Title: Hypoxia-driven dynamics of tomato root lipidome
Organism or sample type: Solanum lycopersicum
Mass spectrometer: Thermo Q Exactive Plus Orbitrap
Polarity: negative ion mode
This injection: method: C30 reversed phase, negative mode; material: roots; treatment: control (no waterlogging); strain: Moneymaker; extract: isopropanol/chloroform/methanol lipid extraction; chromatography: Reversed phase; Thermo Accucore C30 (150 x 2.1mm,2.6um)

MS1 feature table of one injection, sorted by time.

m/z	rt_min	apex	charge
180.9726	2.44	9.0e4	-
115.9159	2.44	7.8e4	-
100.9245	2.45	4.9e5	-
144.9168	2.45	1.2e5	-
319.2312	2.45	1.1e5	1
144.8670	2.45	8.9e4	-
115.8799	2.45	8.9e4	-
118.9314	2.45	8.7e4	-
339.1999	2.47	5.3e5	-
235.9258	2.47	1.9e5	-
341.8573	2.47	1.6e5	-
483.2728	2.47	1.3e5	-
102.9305	2.47	1.2e5	-
115.9598	2.47	1.0e5	1
144.9797	2.47	9.1e4	-
443.3492	2.48	7.0e4	-
337.2056	2.53	1.2e5	1
340.2034	2.53	1.2e5	-
115.8785	2.55	9.6e4	-
144.9169	2.56	1.2e5	-
115.9149	2.56	1.2e5	-
146.9376	2.56	1.0e5	-
299.0956	2.57	1.0e5	-
117.9177	2.60	4.4e5	-
344.0933	2.60	2.2e5	1
323.2063	2.60	1.5e5	-
134.8937	2.61	2.9e5	-
121.0281	2.61	1.7e5	-
122.0234	2.61	9.3e4	-
113.0229	2.63	1.0e5	-
100.9245	2.64	4.7e5	-
144.9165	2.64	1.2e5	-
115.9150	2.64	1.1e5	-
585.3045	2.64	8.8e4	-
116.9237	2.65	6.8e4	-
114.9327	2.66	4.2e5	-
566.3464	2.67	1.0e5	1
112.9801	2.67	6.4e4	-
174.9254	2.67	1.3e5	-
100.9245	2.69	5.3e5	-
196.9211	2.69	1.4e5	-
241.9134	2.70	1.4e5	-
144.9802	2.70	7.6e4	-
113.0228	2.71	9.1e4	-
146.9221	2.79	2.0e5	-
193.9307	2.80	6.6e4	-
100.9245	2.82	5.4e5	-
144.9168	2.82	1.2e5	-
116.9237	2.82	6.6e4	-
131.9144	2.83	5.1e5	-
144.8672	2.83	9.2e4	-
129.9351	2.83	7.9e4	-
381.2318	2.83	7.9e4	-
478.2939	2.84	6.5e4	1
130.9277	2.86	2.6e5	-
144.9779	2.87	1.1e5	-
115.9591	2.87	1.1e5	-
117.9177	2.88	4.9e5	-
119.9230	2.88	1.2e5	-
115.9151	2.90	1.1e5	-
131.9144	2.93	5.0e5	-
144.8653	2.93	1.1e5	-
572.3840	2.93	9.6e4	-
112.9452	2.93	6.7e4	-
112.9803	2.94	6.8e4	-
101.9323	2.97	4.5e5	-
444.1245	2.97	1.6e5	1
115.8787	2.97	1.1e5	-
118.9314	2.97	9.0e4	-
497.2887	2.97	6.8e4	-
102.9305	3.00	1.0e5	-
148.9379	3.00	9.6e4	-
151.9878	3.00	8.8e4	-
144.9165	3.03	1.3e5	-
115.9153	3.03	1.1e5	-
115.9247	3.03	8.1e4	-
305.8964	3.03	6.9e4	-
100.9245	3.04	5.4e5	-
484.3316	3.04	1.5e5	-
144.9776	3.09	8.8e4	-
117.9177	3.10	5.1e5	-
134.8936	3.10	4.2e5	-
417.8758	3.10	2.7e5	1
130.9277	3.10	2.4e5	-
213.9181	3.10	1.9e5	-
147.9200	3.10	1.9e5	-
295.2279	3.10	1.6e5	1
821.4180	3.10	1.6e5	1
301.9040	3.10	1.3e5	-
144.9164	3.10	1.3e5	-
115.9153	3.10	1.0e5	-
116.9237	3.10	7.1e4	-
197.8559	3.11	9.2e4	-
193.9308	3.13	7.2e4	-
323.2063	3.14	1.9e5	1
258.9083	3.14	7.2e4	-
131.9144	3.15	4.6e5	-
117.0179	3.15	1.6e5	-
128.9272	3.15	1.3e5	-
159.0652	3.15	9.7e4	-
228.8534	3.15	8.6e4	-
524.2992	3.19	7.5e4	-
221.1818	3.22	1.2e5	-
718.4305	3.24	7.0e4	1
371.8858	3.26	9.9e4	1
557.3586	3.26	7.3e4	-
115.9601	3.27	1.1e5	-
144.9791	3.27	1.0e5	1
113.0231	3.27	8.2e4	-
100.9245	3.29	4.4e5	-
193.9309	3.30	7.5e4	-
144.8664	3.31	1.0e5	-
134.8934	3.34	4.5e5	-
115.8798	3.34	8.2e4	-
133.9223	3.38	5.1e5	-
130.9277	3.38	2.5e5	-
115.9152	3.38	1.0e5	-
100.9245	3.42	4.5e5	-
114.9327	3.42	3.6e5	-
144.8659	3.48	9.7e4	-
115.8797	3.48	8.9e4	-
130.9277	3.49	2.3e5	-
128.9272	3.49	8.3e4	-
115.9157	3.49	6.7e4	-
134.8934	3.51	4.9e5	-
148.9379	3.51	8.9e4	-
144.9774	3.51	8.7e4	-
116.9237	3.51	7.3e4	-
144.8671	3.54	6.8e4	-
118.9238	3.55	5.6e5	-
100.9245	3.58	4.5e5	-
134.8936	3.58	4.1e5	-
130.9277	3.58	2.5e5	-
146.9221	3.58	2.3e5	-
148.9177	3.58	1.6e5	-
133.9223	3.59	5.4e5	-
115.8786	3.59	1.1e5	-
144.8653	3.59	9.8e4	-
115.9590	3.62	9.4e4	1
144.9782	3.63	9.3e4	-
115.9604	3.64	9.6e4	-
100.9245	3.65	4.7e5	-
117.9177	3.65	4.4e5	-
131.9143	3.66	4.7e5	-
114.9327	3.66	4.0e5	-
835.4336	3.66	1.3e5	1
343.8524	3.66	6.8e4	-
115.8789	3.68	9.2e4	-
144.9164	3.68	1.2e5	-
144.8660	3.68	9.5e4	-
100.9245	3.69	4.8e5	-
134.8936	3.69	4.1e5	-
244.8485	3.69	1.1e5	-
144.9801	3.70	7.3e4	-
100.9245	3.79	4.1e5	-
422.1403	3.79	1.8e5	1
146.9221	3.84	2.2e5	-
144.8669	3.84	9.2e4	-
130.9277	3.86	2.3e5	-
115.9154	3.86	1.1e5	-
163.9208	3.86	7.9e4	-
100.9245	3.86	4.2e5	1
271.2279	3.86	2.7e5	1
144.9170	3.86	1.1e5	-
144.9791	3.87	8.5e4	-
144.9791	3.92	9.0e4	-
289.8465	3.92	6.5e4	-
117.9177	3.93	4.2e5	-
113.0230	3.93	8.2e4	-
115.9153	3.94	9.8e4	-
144.9166	3.97	1.1e5	-
100.9245	3.97	4.2e5	-
117.9177	3.97	4.1e5	-
117.9238	3.97	1.1e5	-
115.9597	3.97	9.2e4	-
144.9780	3.97	9.1e4	-
115.9154	3.99	8.9e4	-
131.9144	4.07	3.7e5	-
100.9245	4.09	4.2e5	-
372.1246	4.09	2.1e5	-
327.1270	4.09	8.9e4	-
115.9150	4.12	1.0e5	-
113.0230	4.12	8.3e4	-
131.9143	4.19	3.9e5	-
117.9177	4.20	4.4e5	-
117.9238	4.21	1.3e5	-
134.9205	4.25	1.4e5	-
115.9151	4.25	1.0e5	-
115.8790	4.25	9.3e4	-
144.8660	4.25	9.1e4	-
128.9272	4.25	6.9e4	-
144.9168	4.26	1.2e5	-
100.9245	4.28	4.5e5	-
144.9776	4.28	9.4e4	-
134.8937	4.30	4.2e5	-
116.9237	4.32	7.0e4	-
568.3619	4.33	9.8e4	-
134.8937	4.34	3.9e5	-
144.8669	4.36	7.8e4	-
144.9174	4.37	8.6e4	-
